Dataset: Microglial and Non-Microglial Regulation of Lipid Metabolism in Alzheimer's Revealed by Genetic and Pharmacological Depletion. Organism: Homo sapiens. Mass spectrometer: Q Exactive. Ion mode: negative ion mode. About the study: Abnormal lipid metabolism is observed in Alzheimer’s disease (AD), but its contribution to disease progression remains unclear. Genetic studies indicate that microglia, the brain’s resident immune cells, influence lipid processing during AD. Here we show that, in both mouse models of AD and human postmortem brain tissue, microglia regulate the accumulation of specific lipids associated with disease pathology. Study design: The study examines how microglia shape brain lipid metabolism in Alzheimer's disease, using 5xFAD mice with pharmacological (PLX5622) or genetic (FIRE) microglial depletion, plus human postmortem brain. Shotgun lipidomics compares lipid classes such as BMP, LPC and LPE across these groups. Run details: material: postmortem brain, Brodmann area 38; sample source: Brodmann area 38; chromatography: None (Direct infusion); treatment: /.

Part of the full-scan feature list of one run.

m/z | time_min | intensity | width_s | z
761.989 | 0.05 | 1.4e5 | 2 | -
710.966 | 0.06 | 1.2e5 | 4 | -
810.557 | 0.13 | 2.5e5 | 7 | -
826.552 | 0.15 | 9.5e4 | 4 | -
866.496 | 0.20 | 1.2e5 | 16 | -
818.480 | 0.20 | 1.1e5 | 5 | 1
594.373 | 0.20 | 1.0e5 | 3 | -
729.008 | 0.20 | 1.0e5 | 2 | -
598.491 | 0.21 | 3.0e5 | 19 | -
788.572 | 0.21 | 1.1e5 | 12 | -
760.534 | 0.21 | 1.0e5 | 18 | -
609.944 | 0.21 | 9.5e4 | 5 | -
756.511 | 0.21 | 9.1e4 | 6 | -
847.544 | 0.22 | 1.2e5 | 8 | -
714.996 | 0.22 | 1.1e5 | 7 | -
595.381 | 0.23 | 1.3e5 | 6 | -
854.574 | 0.23 | 1.0e5 | 13 | -
885.586 | 0.23 | 9.5e4 | 8 | -
862.646 | 0.25 | 1.5e5 | 13 | -
710.965 | 0.25 | 1.1e5 | 6 | -
862.601 | 0.26 | 2.3e5 | 12 | -
796.505 | 0.26 | 1.4e5 | 9 | -
722.965 | 0.26 | 1.1e5 | 7 | -
726.365 | 0.27 | 1.2e5 | 4 | -
821.527 | 0.28 | 1.9e5 | 6 | -
788.498 | 0.28 | 1.8e5 | 41 | -
782.490 | 0.28 | 1.1e5 | 3 | -
870.614 | 0.28 | 1.1e5 | 4 | 1
594.876 | 0.28 | 1.0e5 | 4 | -
721.495 | 0.28 | 1.0e5 | 4 | -
976.775 | 0.28 | 9.9e4 | 32 | -
765.518 | 0.28 | 9.6e4 | 4 | -
713.989 | 0.30 | 4.2e5 | 16 | -
788.574 | 0.30 | 1.7e5 | 9 | -
780.524 | 0.30 | 1.3e5 | 16 | -
781.513 | 0.30 | 1.3e5 | 4 | -
678.458 | 0.30 | 1.1e5 | 4 | -
793.550 | 0.30 | 9.8e4 | 8 | -
592.358 | 0.30 | 9.4e4 | 4 | 2
845.639 | 0.33 | 1.1e5 | 13 | -
826.553 | 0.34 | 1.3e5 | 13 | -
822.556 | 0.34 | 1.2e5 | 7 | -
852.568 | 0.35 | 6.7e5 | 57 | -
695.470 | 0.35 | 6.2e5 | 50 | -
736.981 | 0.35 | 4.9e5 | 13 | -
810.556 | 0.35 | 2.3e5 | 15 | -
846.541 | 0.35 | 2.1e5 | 24 | -
714.492 | 0.35 | 2.1e5 | 4 | -
710.463 | 0.35 | 1.7e5 | 5 | -
747.973 | 0.35 | 1.4e5 | 5 | -
746.503 | 0.35 | 1.4e5 | 6 | -
752.507 | 0.35 | 1.4e5 | 11 | -
768.524 | 0.35 | 1.2e5 | 14 | -
728.553 | 0.35 | 1.2e5 | 4 | -
798.558 | 0.35 | 1.1e5 | 2 | -
785.509 | 0.35 | 1.0e5 | 6 | -
607.380 | 0.35 | 9.3e4 | 4 | -
678.458 | 0.35 | 9.2e4 | 3 | -
780.511 | 0.36 | 3.7e5 | 19 | -
844.599 | 0.36 | 1.1e5 | 7 | -
875.603 | 0.36 | 1.1e5 | 4 | -
822.572 | 0.36 | 1.0e5 | 9 | -
698.966 | 0.36 | 1.0e5 | 17 | -
646.608 | 0.36 | 9.6e4 | 3 | -
797.526 | 0.37 | 4.1e5 | 17 | -
919.666 | 0.37 | 1.1e5 | 10 | -
910.544 | 0.37 | 2.7e5 | 17 | -
762.496 | 0.37 | 1.8e5 | 5 | -
606.373 | 0.37 | 1.7e5 | 6 | -
699.973 | 0.37 | 1.3e5 | 5 | -
793.495 | 0.37 | 1.1e5 | 7 | -
892.636 | 0.44 | 2.5e5 | 5 | -
869.546 | 0.44 | 1.8e5 | 5 | -
760.480 | 0.44 | 1.7e5 | 4 | -
722.446 | 0.44 | 1.7e5 | 4 | -
747.470 | 0.44 | 1.5e5 | 5 | -
747.489 | 0.44 | 1.1e5 | 3 | -
606.875 | 0.44 | 1.1e5 | 8 | -
781.527 | 0.44 | 1.0e5 | 3 | -
722.966 | 0.44 | 9.9e4 | 4 | -
735.472 | 0.51 | 2.9e5 | 20 | -
810.557 | 0.51 | 3.0e5 | 23 | -
826.544 | 0.51 | 1.9e5 | 28 | -
901.618 | 0.51 | 1.8e5 | 5 | -
796.507 | 0.51 | 1.6e5 | 17 | -
834.479 | 0.51 | 1.4e5 | 6 | -
744.510 | 0.51 | 1.2e5 | 24 | -
922.647 | 0.51 | 1.2e5 | 7 | -
828.568 | 0.51 | 1.2e5 | 7 | -
839.589 | 0.51 | 9.9e4 | 7 | -
809.510 | 0.52 | 3.5e5 | 72 | -
843.587 | 0.52 | 2.4e5 | 31 | -
711.974 | 0.52 | 2.2e5 | 6 | -
867.510 | 0.52 | 1.1e5 | 4 | -
572.475 | 0.52 | 1.1e5 | 4 | -
736.434 | 0.52 | 1.1e5 | 10 | -
722.463 | 0.52 | 1.1e5 | 5 | -
880.505 | 0.52 | 1.0e5 | 5 | -
870.550 | 0.52 | 9.5e4 | 10 | -
700.980 | 0.52 | 9.2e4 | 8 | -
888.661 | 0.52 | 9.0e4 | 6 | -
601.510 | 0.54 | 2.5e5 | 13 | -
770.526 | 0.54 | 1.9e5 | 9 | -
860.630 | 0.54 | 1.8e5 | 4 | -
902.594 | 0.54 | 1.4e5 | 5 | 1
726.365 | 0.54 | 1.1e5 | 10 | -
788.537 | 0.55 | 3.3e7 | 55 | 1
834.521 | 0.55 | 2.7e7 | 54 | 1
678.428 | 0.55 | 2.0e7 | 56 | 1
885.541 | 0.55 | 1.7e7 | 55 | -
838.552 | 0.55 | 7.0e6 | 55 | 1
888.615 | 0.55 | 6.6e6 | 10 | 1
693.464 | 0.55 | 6.1e6 | 56 | 1
786.522 | 0.55 | 5.6e6 | 37 | 1
810.521 | 0.55 | 4.4e6 | 37 | 1
778.507 | 0.55 | 3.4e6 | 37 | 1
812.538 | 0.55 | 2.5e6 | 37 | -
744.475 | 0.55 | 2.0e6 | 57 | 1
816.569 | 0.55 | 1.9e6 | 55 | -
619.410 | 0.55 | 1.8e6 | 10 | 2
857.510 | 0.55 | 1.8e6 | 55 | 1
808.542 | 0.55 | 1.7e6 | 37 | 1
784.542 | 0.55 | 1.6e6 | 51 | -
824.537 | 0.55 | 1.6e6 | 37 | 1
815.556 | 0.55 | 1.3e6 | 55 | -
836.571 | 0.55 | 1.1e6 | 56 | 1
917.649 | 0.55 | 1.1e6 | 37 | -
905.613 | 0.55 | 1.1e6 | 24 | -
866.583 | 0.55 | 1.0e6 | 37 | 1
832.542 | 0.55 | 1.0e6 | 37 | 1
758.527 | 0.55 | 9.8e5 | 57 | 1
863.557 | 0.55 | 9.4e5 | 37 | 1
932.641 | 0.55 | 9.1e5 | 37 | -
892.610 | 0.55 | 8.7e5 | 37 | -
760.506 | 0.55 | 8.5e5 | 37 | 1
737.487 | 0.55 | 7.6e5 | 6 | 2
841.572 | 0.55 | 7.4e5 | 37 | -
725.487 | 0.55 | 7.1e5 | 28 | -
882.521 | 0.55 | 6.5e5 | 37 | -
861.541 | 0.55 | 6.2e5 | 37 | -
920.641 | 0.55 | 6.1e5 | 10 | 1
802.553 | 0.55 | 6.1e5 | 37 | 1
918.625 | 0.55 | 5.8e5 | 10 | -
832.506 | 0.55 | 5.2e5 | 10 | -
808.506 | 0.55 | 5.2e5 | 37 | -
913.572 | 0.55 | 5.0e5 | 71 | 1
909.541 | 0.55 | 5.0e5 | 37 | -
726.997 | 0.55 | 4.7e5 | 10 | 2
807.529 | 0.55 | 4.7e5 | 32 | -
914.630 | 0.55 | 4.1e5 | 6 | -
878.595 | 0.55 | 4.1e5 | 10 | -
682.584 | 0.55 | 4.0e5 | 13 | 1
876.616 | 0.55 | 3.8e5 | 10 | -
908.633 | 0.55 | 3.7e5 | 10 | -
887.602 | 0.55 | 3.7e5 | 10 | -
712.479 | 0.55 | 3.6e5 | 15 | -
751.500 | 0.55 | 3.5e5 | 6 | 1
748.981 | 0.55 | 3.2e5 | 5 | -
681.437 | 0.55 | 3.1e5 | 50 | -
801.540 | 0.55 | 3.0e5 | 36 | -
911.557 | 0.55 | 3.0e5 | 37 | 1
771.511 | 0.55 | 3.0e5 | 54 | -
830.526 | 0.55 | 2.6e5 | 22 | -
818.575 | 0.55 | 2.3e5 | 6 | -
819.510 | 0.55 | 2.2e5 | 10 | -
782.528 | 0.55 | 2.1e5 | 4 | -
874.599 | 0.55 | 2.1e5 | 5 | 1
749.526 | 0.55 | 2.0e5 | 8 | -
846.521 | 0.55 | 1.9e5 | 6 | -
710.966 | 0.55 | 1.6e5 | 6 | -
699.471 | 0.55 | 1.5e5 | 6 | -
711.431 | 0.55 | 1.5e5 | 15 | -
564.338 | 0.55 | 1.5e5 | 4 | -
930.625 | 0.55 | 1.4e5 | 6 | -
841.494 | 0.55 | 1.4e5 | 6 | -
629.368 | 0.55 | 1.3e5 | 19 | -
650.397 | 0.55 | 1.3e5 | 12 | -
827.556 | 0.55 | 1.2e5 | 3 | -
935.660 | 0.55 | 1.2e5 | 10 | -
770.499 | 0.55 | 1.2e5 | 3 | -
863.603 | 0.55 | 1.2e5 | 4 | -
593.366 | 0.55 | 1.2e5 | 5 | -
605.366 | 0.55 | 1.2e5 | 4 | -
562.514 | 0.55 | 1.1e5 | 2 | -
734.965 | 0.55 | 1.1e5 | 3 | -
595.883 | 0.55 | 1.1e5 | 14 | -
814.588 | 0.55 | 1.0e5 | 10 | -
565.514 | 0.55 | 1.0e5 | 8 | -
600.489 | 0.55 | 9.8e4 | 5 | -
698.464 | 0.55 | 9.7e4 | 6 | 2
749.473 | 0.55 | 9.5e4 | 13 | -
665.434 | 0.55 | 9.1e4 | 10 | -
761.989 | 0.56 | 2.6e5 | 6 | 1
774.522 | 0.59 | 4.1e5 | 44 | -
752.003 | 0.59 | 2.5e5 | 7 | -
769.495 | 0.59 | 1.8e5 | 8 | -
620.914 | 0.59 | 1.5e5 | 7 | -
788.574 | 0.59 | 1.5e5 | 5 | -
847.524 | 0.59 | 1.4e5 | 10 | -
844.598 | 0.59 | 1.2e5 | 15 | -
918.654 | 0.62 | 3.3e5 | 17 | -
678.396 | 0.62 | 1.2e5 | 3 | -
880.505 | 0.62 | 9.6e4 | 5 | -
773.989 | 0.62 | 9.3e4 | 2 | -
826.553 | 0.64 | 1.4e5 | 7 | -
915.634 | 0.68 | 2.5e5 | 37 | -
851.556 | 0.68 | 2.4e5 | 21 | -
941.796 | 0.68 | 1.8e5 | 16 | -
889.570 | 0.68 | 1.7e5 | 13 | -
788.574 | 0.68 | 1.6e5 | 5 | -
760.981 | 0.68 | 1.4e5 | 4 | -
835.580 | 0.68 | 1.3e5 | 3 | -
819.530 | 0.68 | 1.1e5 | 4 | -
594.875 | 0.68 | 1.0e5 | 5 | -
581.365 | 0.68 | 9.8e4 | 3 | -
843.530 | 0.68 | 9.6e4 | 5 | -
592.358 | 0.68 | 9.1e4 | 3 | -
888.661 | 0.68 | 9.1e4 | 15 | -
871.562 | 0.68 | 9.1e4 | 21 | -
829.572 | 0.68 | 9.0e4 | 6 | -
834.480 | 0.70 | 1.4e5 | 5 | -
700.478 | 0.70 | 1.1e5 | 18 | -
878.489 | 0.70 | 9.7e4 | 8 | 1
888.557 | 0.75 | 5.2e5 | 13 | -
795.543 | 0.75 | 2.9e5 | 55 | -
894.616 | 0.76 | 1.4e5 | 34 | -
747.489 | 0.77 | 1.2e5 | 13 | -
827.450 | 0.77 | 1.0e5 | 5 | -
593.403 | 0.77 | 9.8e4 | 10 | -
587.366 | 0.77 | 9.3e4 | 7 | -
748.480 | 0.78 | 2.4e5 | 16 | -
877.619 | 0.78 | 2.3e5 | 26 | -
811.561 | 0.78 | 1.7e5 | 27 | -
722.446 | 0.78 | 1.3e5 | 14 | -
869.603 | 0.78 | 1.2e5 | 13 | -
701.484 | 0.78 | 1.1e5 | 5 | -
817.495 | 0.78 | 9.8e4 | 9 | -
738.997 | 0.79 | 8.3e5 | 29 | -
726.494 | 0.79 | 6.6e5 | 26 | -
888.558 | 0.79 | 4.3e5 | 11 | -
842.584 | 0.79 | 4.2e5 | 37 | -
860.535 | 0.79 | 2.5e5 | 43 | -
772.542 | 0.79 | 1.9e5 | 32 | -
805.514 | 0.79 | 1.9e5 | 54 | -
747.472 | 0.79 | 1.8e5 | 6 | -
599.494 | 0.79 | 1.6e5 | 5 | -
788.574 | 0.79 | 1.6e5 | 7 | -
711.431 | 0.79 | 1.5e5 | 14 | -
596.465 | 0.79 | 1.5e5 | 4 | -
752.507 | 0.79 | 1.1e5 | 10 | 1
678.458 | 0.79 | 1.1e5 | 18 | -
678.398 | 0.79 | 1.1e5 | 13 | -
749.473 | 0.79 | 1.0e5 | 3 | 1
600.488 | 0.79 | 9.3e4 | 10 | -
761.487 | 0.81 | 2.6e5 | 15 | -
711.472 | 0.81 | 2.3e5 | 28 | -
577.436 | 0.81 | 9.1e4 | 6 | -
710.427 | 0.82 | 3.6e5 | 55 | -
714.493 | 0.82 | 2.4e5 | 18 | -
658.376 | 0.82 | 1.7e5 | 24 | -
814.553 | 0.85 | 2.6e6 | 37 | -
906.626 | 0.85 | 2.4e6 | 37 | 1
848.536 | 0.85 | 1.8e6 | 37 | 1
813.541 | 0.85 | 1.4e6 | 37 | -
903.634 | 0.85 | 1.3e6 | 50 | -
747.511 | 0.85 | 9.9e5 | 63 | -
817.572 | 0.85 | 9.5e5 | 50 | -
738.494 | 0.85 | 8.6e5 | 26 | -
806.525 | 0.85 | 8.5e5 | 37 | -
773.527 | 0.85 | 8.5e5 | 57 | -
785.546 | 0.85 | 8.3e5 | 37 | -
749.487 | 0.85 | 6.8e5 | 7 | 2
600.507 | 0.85 | 6.2e5 | 37 | -
724.981 | 0.85 | 5.5e5 | 33 | -
800.537 | 0.85 | 5.4e5 | 37 | -
725.989 | 0.85 | 5.0e5 | 18 | -
933.644 | 0.85 | 4.7e5 | 26 | 1
736.479 | 0.85 | 4.4e5 | 18 | -
862.549 | 0.85 | 3.9e5 | 26 | -
740.004 | 0.85 | 3.7e5 | 22 | 2
905.650 | 0.85 | 3.6e5 | 17 | -
723.472 | 0.85 | 3.5e5 | 18 | 2
712.981 | 0.85 | 3.4e5 | 9 | -
919.629 | 0.85 | 3.4e5 | 18 | -
820.505 | 0.85 | 3.3e5 | 26 | 1
900.615 | 0.85 | 2.6e5 | 3 | 1
812.572 | 0.85 | 2.2e5 | 27 | -
798.530 | 0.85 | 2.1e5 | 11 | -
862.601 | 0.85 | 1.9e5 | 4 | -
728.506 | 0.85 | 1.8e5 | 11 | -
714.996 | 0.85 | 1.5e5 | 8 | -
765.560 | 0.85 | 1.5e5 | 2 | -
834.479 | 0.85 | 1.4e5 | 10 | -
760.480 | 0.85 | 1.3e5 | 3 | -
866.497 | 0.85 | 1.2e5 | 12 | -
827.557 | 0.85 | 1.2e5 | 6 | -
870.550 | 0.85 | 1.0e5 | 13 | -
771.529 | 0.85 | 9.9e4 | 10 | -
808.659 | 0.85 | 9.6e4 | 19 | -
893.613 | 0.85 | 5.4e5 | 10 | -
822.521 | 0.85 | 4.6e5 | 26 | -
853.571 | 0.85 | 3.6e5 | 37 | -
775.525 | 0.85 | 2.2e5 | 26 | -
868.594 | 0.85 | 1.7e5 | 11 | -
587.497 | 0.85 | 1.2e5 | 5 | -
844.598 | 0.85 | 1.1e5 | 15 | -
565.514 | 0.85 | 1.0e5 | 9 | -
880.600 | 0.85 | 9.3e4 | 9 | -
754.568 | 0.88 | 1.1e5 | 15 | -
816.525 | 0.89 | 9.5e4 | 19 | -
735.974 | 0.90 | 2.6e5 | 5 | -
724.479 | 0.91 | 6.7e5 | 18 | -
886.599 | 0.91 | 6.7e5 | 37 | -
739.501 | 0.91 | 5.8e5 | 18 | -
713.487 | 0.91 | 4.4e5 | 4 | -
804.510 | 0.91 | 3.4e5 | 37 | -
745.495 | 0.91 | 2.6e5 | 37 | -
881.510 | 0.91 | 2.4e5 | 36 | -
844.635 | 0.91 | 2.2e5 | 31 | -
818.526 | 0.91 | 1.8e5 | 10 | -
889.570 | 0.91 | 1.5e5 | 14 | -
868.599 | 0.91 | 1.5e5 | 4 | -
758.491 | 0.91 | 1.2e5 | 10 | 1
864.604 | 0.91 | 1.0e5 | 19 | -
698.966 | 0.91 | 9.9e4 | 18 | -
797.542 | 0.91 | 9.7e4 | 7 | -
760.534 | 0.91 | 9.6e4 | 5 | -
728.004 | 0.92 | 3.9e5 | 9 | -
919.666 | 0.92 | 9.4e4 | 7 | -
810.557 | 0.94 | 2.3e5 | 9 | -
722.966 | 0.96 | 9.1e4 | 17 | -
972.826 | 0.97 | 1.7e5 | 5 | -
586.491 | 0.97 | 1.6e5 | 4 | -
863.649 | 0.97 | 1.2e5 | 3 | -
678.398 | 0.97 | 1.1e5 | 32 | -
888.558 | 0.98 | 4.1e5 | 4 | -
892.525 | 0.98 | 1.4e5 | 7 | -
746.481 | 0.99 | 2.1e5 | 43 | -
847.637 | 0.99 | 1.1e5 | 5 | 1
778.569 | 1.00 | 5.6e5 | 4 | -
774.537 | 1.00 | 5.4e5 | 3 | -
767.535 | 1.00 | 4.2e5 | 4 | -
749.526 | 1.00 | 2.8e5 | 12 | -
791.533 | 1.00 | 2.5e5 | 4 | -
746.505 | 1.00 | 2.0e5 | 4 | -
772.520 | 1.00 | 1.8e5 | 2 | -
688.476 | 1.00 | 1.6e5 | 17 | -
744.548 | 1.00 | 1.6e5 | 9 | 1
857.461 | 1.00 | 1.3e5 | 4 | -
798.557 | 1.00 | 9.2e4 | 12 | -
752.554 | 1.01 | 1.3e5 | 6 | 1
773.546 | 1.01 | 1.3e5 | 14 | -
887.470 | 1.01 | 1.2e5 | 3 | -
609.944 | 1.05 | 9.4e4 | 11 | -
559.947 | 1.05 | 9.4e4 | 11 | -
762.494 | 1.05 | 1.1e5 | 2 | -
642.940 | 1.05 | 9.3e4 | 5 | -
888.556 | 1.07 | 5.1e5 | 6 | -
810.557 | 1.07 | 2.7e5 | 7 | -
838.585 | 1.07 | 2.0e5 | 26 | -
760.480 | 1.07 | 1.6e5 | 5 | -
841.494 | 1.07 | 1.5e5 | 19 | -
863.603 | 1.07 | 1.3e5 | 15 | -
678.459 | 1.07 | 1.2e5 | 5 | -
880.601 | 1.07 | 9.5e4 | 12 | -
791.533 | 1.09 | 2.4e5 | 3 | -
826.548 | 1.10 | 1.8e5 | 27 | -
572.475 | 1.10 | 1.1e5 | 3 | -
827.450 | 1.10 | 9.9e4 | 5 | -
576.442 | 1.10 | 9.6e4 | 8 | -
810.556 | 1.11 | 2.8e5 | 21 | -
602.313 | 1.11 | 2.6e5 | 4 | 1
865.494 | 1.11 | 2.5e5 | 3 | -
601.510 | 1.11 | 2.2e5 | 21 | -
879.599 | 1.11 | 1.9e5 | 10 | -
806.490 | 1.11 | 1.5e5 | 21 | -
710.966 | 1.11 | 1.4e5 | 3 | -
788.573 | 1.11 | 1.3e5 | 6 | -
684.580 | 1.11 | 1.2e5 | 9 | -
594.373 | 1.11 | 1.1e5 | 4 | -
785.510 | 1.11 | 9.8e4 | 3 | -
780.585 | 1.11 | 9.6e4 | 6 | -
741.009 | 1.12 | 1.0e5 | 7 | -
595.381 | 1.12 | 1.1e5 | 25 | -
572.303 | 1.17 | 1.1e6 | 4 | 1
778.569 | 1.17 | 8.4e5 | 3 | 1
628.365 | 1.17 | 4.7e5 | 4 | -
701.506 | 1.17 | 1.9e5 | 4 | -
702.509 | 1.17 | 1.5e5 | 3 | -
788.574 | 1.17 | 1.3e5 | 7 | -
596.466 | 1.17 | 1.2e5 | 7 | -
741.377 | 1.17 | 1.0e5 | 10 | -
756.510 | 1.17 | 9.0e4 | 3 | -
591.397 | 1.18 | 1.2e6 | 24 | -
775.542 | 1.18 | 6.9e5 | 3 | -
794.562 | 1.18 | 5.2e5 | 3 | 1
764.517 | 1.18 | 3.4e5 | 3 | 1
602.313 | 1.18 | 2.8e5 | 4 | 1
746.506 | 1.18 | 2.6e5 | 3 | -
673.474 | 1.18 | 1.7e5 | 3 | -
